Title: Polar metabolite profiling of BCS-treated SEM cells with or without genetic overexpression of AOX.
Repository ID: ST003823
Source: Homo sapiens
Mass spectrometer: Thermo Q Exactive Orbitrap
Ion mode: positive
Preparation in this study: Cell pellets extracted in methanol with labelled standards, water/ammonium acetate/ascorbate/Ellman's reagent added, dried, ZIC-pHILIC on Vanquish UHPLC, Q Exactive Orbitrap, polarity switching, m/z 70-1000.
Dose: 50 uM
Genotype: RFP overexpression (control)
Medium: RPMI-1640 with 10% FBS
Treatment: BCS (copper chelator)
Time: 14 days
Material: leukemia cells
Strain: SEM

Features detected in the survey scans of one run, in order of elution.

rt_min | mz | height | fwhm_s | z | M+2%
3.85 | 157.072 | 7.5e4 | 9 | - | -
3.85 | 143.081 | 6.6e4 | 15 | - | -
3.85 | 222.112 | 4.9e4 | 13 | - | -
3.87 | 393.288 | 8.0e4 | 110 | - | -
3.87 | 400.253 | 4.6e4 | 71 | - | -
3.87 | 201.159 | 4.6e4 | 15 | - | -
3.87 | 475.010 | 3.8e4 | 22 | - | -
3.87 | 125.096 | 3.4e4 | 26 | - | -
3.90 | 143.154 | 4.0e4 | 10 | - | -
3.92 | 181.016 | 2.3e5 | 19 | - | -
3.92 | 446.226 | 8.6e4 | 22 | - | -
3.92 | 183.013 | 7.3e4 | 19 | - | -
3.92 | 293.195 | 5.9e4 | 157 | - | -
3.92 | 240.151 | 4.1e4 | 72 | - | -
3.95 | 245.112 | 8.7e4 | 19 | - | -
3.95 | 140.107 | 6.9e4 | 23 | - | -
3.95 | 446.219 | 6.7e4 | 21 | - | -
3.95 | 191.067 | 5.0e4 | 29 | - | -
3.95 | 429.950 | 4.1e4 | 23 | - | -
3.97 | 104.070 | 2.3e5 | 63 | - | -
3.97 | 331.146 | 1.0e5 | 22 | - | -
3.97 | 258.079 | 9.3e4 | 50 | - | -
3.97 | 169.122 | 4.4e4 | 23 | - | -
3.97 | 261.241 | 4.1e4 | 18 | - | -
3.97 | 285.205 | 4.1e4 | 18 | - | -
3.97 | 156.138 | 3.5e4 | 25 | - | -
4.00 | 175.082 | 3.5e5 | 12 | - | -
4.00 | 209.101 | 1.0e5 | 56 | - | -
4.00 | 227.211 | 4.8e4 | 19 | - | -
4.00 | 123.091 | 3.9e4 | 15 | - | -
4.02 | 232.081 | 1.9e5 | 13 | - | -
4.02 | 150.112 | 1.6e5 | 13 | - | -
4.02 | 869.935 | 1.4e5 | 82 | - | -
4.02 | 103.050 | 8.5e4 | 12 | - | -
4.02 | 115.050 | 6.6e4 | 22 | - | -
4.02 | 684.194 | 6.5e4 | 174 | - | -
4.02 | 384.293 | 6.3e4 | 130 | - | -
4.02 | 279.092 | 6.1e4 | 97 | - | -
4.02 | 283.078 | 4.4e4 | 45 | - | -
4.02 | 871.934 | 3.9e4 | 10 | - | -
4.04 | 449.967 | 4.6e5 | 63 | 1 | -
4.04 | 111.493 | 1.4e5 | 73 | - | -
4.04 | 445.722 | 8.8e4 | 31 | - | -
4.04 | 172.060 | 7.0e4 | 15 | - | -
4.04 | 268.103 | 6.5e4 | 22 | - | -
4.04 | 283.174 | 5.9e4 | 25 | - | -
4.04 | 297.241 | 5.5e4 | 110 | - | -
4.04 | 228.122 | 4.7e4 | 19 | - | -
4.04 | 493.980 | 4.1e4 | 7 | - | -
4.04 | 418.946 | 4.0e4 | 35 | - | -
4.04 | 276.179 | 3.9e4 | 22 | - | -
4.04 | 282.115 | 3.7e4 | 16 | - | -
4.07 | 290.961 | 7.4e4 | 22 | - | -
4.07 | 289.054 | 7.2e4 | 15 | - | -
4.07 | 344.205 | 5.6e4 | 9 | - | -
4.07 | 162.076 | 5.0e4 | 29 | - | -
4.07 | 202.143 | 4.2e4 | 35 | - | -
4.07 | 216.195 | 3.6e4 | 19 | - | -
4.09 | 459.991 | 4.2e4 | 35 | - | -
4.09 | 459.973 | 3.8e4 | 26 | - | -
4.09 | 83.085 | 3.6e4 | 22 | - | -
4.09 | 215.102 | 3.4e4 | 18 | - | -
4.12 | 177.054 | 3.5e4 | 19 | - | -
4.14 | 445.934 | 2.3e5 | 72 | - | -
4.14 | 161.066 | 7.5e4 | 13 | - | -
4.14 | 197.128 | 5.4e4 | 28 | - | -
4.14 | 239.163 | 4.3e4 | 34 | - | -
4.14 | 180.982 | 4.0e4 | 32 | - | -
4.17 | 445.731 | 7.1e4 | 20 | - | -
4.17 | 382.980 | 3.9e4 | 20 | - | -
4.17 | 133.101 | 3.8e4 | 13 | - | -
4.17 | 159.157 | 3.6e4 | 15 | - | -
4.19 | 139.111 | 4.9e4 | 43 | - | -
4.19 | 90.107 | 4.3e4 | 20 | - | -
4.19 | 207.158 | 4.2e4 | 46 | - | -
4.22 | 74.060 | 2.0e5 | 26 | - | -
4.22 | 267.195 | 5.2e4 | 118 | - | -
4.22 | 144.174 | 4.7e4 | 21 | - | -
4.22 | 257.112 | 3.9e4 | 12 | - | -
4.22 | 172.141 | 3.9e4 | 10 | - | -
4.22 | 165.113 | 3.6e4 | 12 | - | -
4.22 | 814.682 | 3.5e4 | 10 | - | -
4.22 | 144.065 | 3.5e4 | 21 | - | -
4.24 | 90.546 | 3.7e4 | 35 | - | -
4.26 | 335.104 | 2.1e5 | 28 | - | -
4.26 | 140.056 | 8.5e4 | 7 | - | -
4.26 | 287.221 | 4.4e4 | 47 | - | -
4.26 | 155.081 | 4.2e4 | 34 | - | -
4.26 | 177.148 | 3.9e4 | 26 | - | -
4.26 | 116.143 | 3.7e4 | 37 | - | -
4.29 | 158.190 | 2.1e5 | 25 | - | -
4.29 | 428.949 | 2.1e5 | 47 | - | -
4.29 | 335.005 | 1.3e5 | 12 | - | -
4.29 | 843.937 | 1.1e5 | 54 | - | -
4.29 | 446.026 | 1.1e5 | 51 | - | -
4.29 | 311.184 | 5.6e4 | 25 | - | -
4.29 | 297.133 | 5.2e4 | 37 | - | -
4.31 | 355.004 | 2.4e5 | 9 | - | -
4.31 | 143.081 | 1.1e5 | 18 | - | -
4.31 | 327.076 | 5.2e4 | 43 | - | -
4.31 | 308.278 | 5.0e4 | 29 | - | -
4.31 | 219.174 | 4.5e4 | 45 | - | -
4.31 | 144.102 | 3.7e4 | 12 | - | -
4.34 | 414.027 | 2.8e5 | 12 | - | -
4.34 | 289.091 | 2.3e5 | 9 | - | -
4.34 | 474.008 | 2.2e5 | 59 | - | -
4.34 | 398.974 | 2.1e5 | 20 | - | -
4.34 | 509.921 | 1.5e5 | 9 | - | -
4.34 | 369.000 | 1.4e5 | 13 | - | -
4.34 | 396.959 | 1.1e5 | 28 | - | -
4.34 | 90.547 | 6.6e4 | 37 | - | -
4.34 | 111.091 | 6.2e4 | 63 | - | -
4.34 | 283.174 | 4.4e4 | 35 | - | -
4.34 | 337.001 | 4.2e4 | 9 | - | -
4.34 | 254.107 | 4.1e4 | 22 | - | -
4.36 | 127.039 | 1.6e5 | 13 | - | -
4.36 | 352.988 | 9.2e4 | 13 | - | -
4.36 | 722.503 | 6.9e4 | 6 | - | -
4.36 | 343.112 | 6.7e4 | 26 | - | -
4.36 | 212.954 | 5.3e4 | 66 | - | -
4.36 | 368.262 | 4.6e4 | 29 | - | -
4.36 | 251.199 | 3.8e4 | 18 | - | -
4.36 | 185.164 | 3.7e4 | 32 | - | -
4.36 | 128.107 | 3.4e4 | 16 | - | -
4.39 | 119.035 | 1.4e5 | 10 | - | -
4.39 | 290.122 | 1.2e5 | 28 | - | -
4.39 | 73.064 | 5.0e4 | 28 | - | -
4.39 | 228.122 | 4.8e4 | 63 | - | -
4.39 | 167.033 | 4.7e4 | 97 | - | -
4.39 | 213.148 | 4.6e4 | 42 | - | -
4.39 | 112.075 | 4.2e4 | 22 | - | -
4.39 | 198.112 | 3.5e4 | 9 | - | -
4.41 | 841.939 | 3.9e5 | 50 | 1 | -
4.41 | 491.981 | 3.4e5 | 117 | - | -
4.41 | 449.979 | 1.5e5 | 54 | - | -
4.41 | 564.003 | 9.2e4 | 12 | - | -
4.41 | 403.303 | 6.9e4 | 163 | - | -
4.41 | 141.113 | 6.8e4 | 9 | - | -
4.41 | 506.254 | 4.9e4 | 81 | - | -
4.41 | 121.028 | 3.7e4 | 12 | - | -
4.41 | 344.205 | 3.6e4 | 40 | - | -
4.44 | 870.937 | 6.3e4 | 42 | - | -
4.44 | 611.178 | 5.3e4 | 88 | - | -
4.44 | 169.122 | 4.8e4 | 53 | - | -
4.44 | 220.112 | 4.4e4 | 26 | - | -
4.44 | 248.169 | 4.4e4 | 31 | - | -
4.44 | 179.063 | 4.1e4 | 47 | - | -
4.44 | 252.050 | 3.9e4 | 22 | - | -
4.44 | 197.117 | 3.5e4 | 47 | - | -
4.46 | 136.066 | 3.0e5 | 16 | - | -
4.46 | 136.056 | 2.9e5 | 12 | - | -
4.46 | 136.068 | 1.4e5 | 13 | - | -
4.46 | 138.055 | 4.6e4 | 41 | - | -
4.46 | 221.138 | 4.2e4 | 12 | - | -
4.46 | 165.113 | 4.1e4 | 20 | - | -
4.48 | 140.107 | 1.2e5 | 7 | - | -
4.48 | 141.113 | 9.0e4 | 12 | - | -
4.48 | 413.786 | 7.5e4 | 20 | - | -
4.48 | 195.138 | 4.9e4 | 18 | - | -
4.48 | 285.205 | 4.2e4 | 54 | - | -
4.48 | 297.240 | 3.8e4 | 60 | - | -
4.48 | 818.923 | 3.8e4 | 28 | - | -
4.51 | 119.035 | 1.2e5 | 6 | - | -
4.51 | 436.931 | 9.0e4 | 45 | - | -
4.51 | 90.108 | 8.1e4 | 19 | - | -
4.51 | 216.122 | 5.1e4 | 34 | - | -
4.51 | 133.086 | 4.4e4 | 64 | - | -
4.51 | 160.096 | 3.6e4 | 9 | - | -
4.51 | 252.188 | 3.5e4 | 25 | - | -
4.51 | 356.278 | 3.4e4 | 9 | - | -
4.53 | 210.133 | 1.8e5 | 20 | - | -
4.53 | 492.984 | 7.9e4 | 53 | - | -
4.53 | 380.982 | 7.3e4 | 16 | - | -
4.53 | 354.334 | 6.7e4 | 50 | - | -
4.53 | 445.726 | 6.0e4 | 21 | - | -
4.53 | 184.096 | 5.7e4 | 57 | - | -
4.53 | 139.050 | 5.0e4 | 44 | - | -
4.53 | 71.085 | 5.0e4 | 75 | - | -
4.53 | 90.055 | 4.4e4 | 23 | - | -
4.53 | 212.100 | 4.4e4 | 29 | - | -
4.53 | 146.117 | 4.3e4 | 28 | - | -
4.53 | 202.143 | 3.8e4 | 16 | - | -
4.53 | 230.138 | 3.5e4 | 32 | - | -
4.53 | 127.075 | 3.5e4 | 13 | - | -
4.56 | 199.983 | 1.6e5 | 78 | - | -
4.56 | 196.083 | 5.1e4 | 7 | - | -
4.56 | 388.251 | 4.8e4 | 82 | - | -
4.56 | 253.179 | 4.8e4 | 127 | - | -
4.56 | 112.039 | 4.4e4 | 60 | - | -
4.56 | 175.082 | 4.4e4 | 16 | - | -
4.56 | 382.980 | 3.8e4 | 16 | - | -
4.56 | 115.063 | 3.6e4 | 10 | - | -
4.56 | 226.158 | 3.6e4 | 15 | - | -
4.56 | 322.293 | 3.5e4 | 13 | - | -
4.58 | 178.072 | 9.7e4 | 16 | - | -
4.58 | 444.379 | 5.0e4 | 7 | - | -
4.61 | 115.086 | 5.0e4 | 6 | - | -
4.61 | 343.294 | 3.8e4 | 13 | - | -
4.61 | 178.035 | 3.7e4 | 15 | - | -
4.63 | 247.114 | 1.1e5 | 18 | - | -
